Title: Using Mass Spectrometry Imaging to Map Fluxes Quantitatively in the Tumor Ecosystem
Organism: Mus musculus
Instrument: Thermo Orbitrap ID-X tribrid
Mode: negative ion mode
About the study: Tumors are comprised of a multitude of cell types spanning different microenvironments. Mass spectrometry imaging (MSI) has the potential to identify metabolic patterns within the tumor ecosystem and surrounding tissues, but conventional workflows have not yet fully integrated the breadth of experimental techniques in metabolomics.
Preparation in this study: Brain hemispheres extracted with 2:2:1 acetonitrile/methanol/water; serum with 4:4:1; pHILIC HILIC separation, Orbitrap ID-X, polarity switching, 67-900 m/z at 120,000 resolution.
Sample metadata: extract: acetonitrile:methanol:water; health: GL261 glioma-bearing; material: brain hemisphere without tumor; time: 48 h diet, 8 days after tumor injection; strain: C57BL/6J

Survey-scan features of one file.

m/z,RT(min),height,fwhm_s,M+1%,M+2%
157.014,5.79,3.7e3,15,-,-
234.923,5.79,3.4e3,17,-,-
196.054,5.79,3.2e3,12,-,-
267.072,5.79,3.1e3,17,-,-
199.170,5.79,2.0e3,10,-,-
93.035,5.79,1.9e3,21,-,-
260.036,5.79,1.9e3,6,-,-
358.880,5.79,1.8e3,8,-,-
95.980,5.83,2.8e4,33,14,-
232.925,5.83,2.0e4,8,-,-
128.035,5.83,1.1e4,21,12,-
91.031,5.83,9.1e3,21,-,-
173.957,5.83,8.5e3,10,-,-
88.040,5.83,7.7e3,19,-,-
336.899,5.83,7.1e3,10,24,15
100.986,5.83,6.2e3,17,-,-
276.932,5.83,6.2e3,10,-,-
156.944,5.83,6.0e3,8,-,-
157.123,5.83,5.8e3,15,-,-
310.902,5.83,5.1e3,8,-,-
292.892,5.83,5.1e3,10,-,-
131.035,5.83,5.0e3,10,-,-
174.955,5.83,4.6e3,8,-,-
176.929,5.83,4.0e3,10,-,-
115.040,5.83,3.6e3,13,-,-
313.931,5.83,3.5e3,8,-,-
144.975,5.83,3.5e3,15,-,-
80.965,5.83,3.3e3,41,-,-
79.957,5.83,3.3e3,13,-,-
92.025,5.83,3.2e3,26,-,-
96.970,5.83,3.1e3,24,-,-
166.957,5.83,3.0e3,10,-,-
414.876,5.83,2.8e3,10,-,-
474.843,5.83,2.8e3,10,-,-
146.046,5.83,2.5e3,15,-,-
192.911,5.83,2.3e3,12,-,-
233.924,5.83,2.3e3,8,-,-
133.042,5.83,2.2e3,12,-,-
134.973,5.83,2.2e3,10,-,-
122.967,5.83,2.2e3,10,-,-
396.865,5.83,2.1e3,8,-,-
87.045,5.83,2.0e3,20,-,-
118.927,5.83,1.7e3,12,-,-
100.926,5.83,1.7e3,12,-,-
235.954,5.86,2.4e4,10,-,-
110.985,5.86,1.9e4,8,-,-
99.926,5.86,1.4e4,12,-,-
195.051,5.86,9.6e3,19,-,-
272.883,5.86,8.4e3,10,-,-
383.115,5.86,8.0e3,8,23,14
195.906,5.86,6.4e3,12,-,-
78.967,5.86,4.7e3,24,-,-
121.029,5.86,4.3e3,60,-,-
152.046,5.86,3.2e3,15,-,-
364.984,5.86,3.0e3,10,-,-
388.131,5.86,3.0e3,10,41,-
382.995,5.86,2.5e3,8,-,-
93.009,5.86,2.3e3,10,-,-
188.056,5.86,2.2e3,13,-,-
136.052,5.86,2.0e3,12,-,-
247.104,5.86,2.0e3,10,-,-
116.959,5.86,1.9e3,33,-,-
217.035,5.86,1.8e3,17,-,-
442.962,5.86,1.8e3,8,-,-
132.038,5.86,1.7e3,13,-,-
390.981,5.86,1.7e3,8,-,-
103.999,5.86,1.7e3,15,-,-
297.973,5.89,2.0e4,8,-,-
201.071,5.89,1.1e4,10,-,-
266.940,5.89,6.2e3,8,-,-
292.016,5.89,5.1e3,8,-,-
134.036,5.89,3.0e3,13,-,-
231.099,5.89,3.0e3,10,-,-
236.116,5.89,2.3e3,8,-,-
201.040,5.89,1.7e3,13,-,-
79.957,5.92,3.5e4,8,-,-
271.004,5.92,1.9e4,16,-,-
147.028,5.92,5.3e3,10,-,-
188.962,5.92,4.0e3,9,-,-
254.034,5.95,2.3e3,7,-,-
196.895,5.98,8.7e3,9,-,-
210.911,5.98,6.0e3,11,-,-
204.079,5.98,4.9e3,12,-,-
222.978,5.98,4.1e3,11,-,-
203.075,5.98,1.9e3,9,-,-
106.981,6.01,2.6e4,7,-,-
118.050,6.01,1.7e4,9,-,-
74.025,6.01,9.2e3,16,-,-
124.001,6.01,4.2e3,7,-,-
249.014,6.01,3.6e3,9,-,-
123.922,6.01,1.7e3,10,-,-
124.003,6.04,1.3e4,10,-,-
124.002,6.04,8.6e3,14,-,-
500.053,6.04,8.5e3,10,-,-
346.043,6.04,7.6e3,10,-,-
458.051,6.04,6.7e3,10,-,-
124.014,6.04,6.1e3,17,-,-
726.109,6.04,5.0e3,9,61,-
124.015,6.04,4.1e3,10,-,-
611.047,6.04,4.1e3,9,-,-
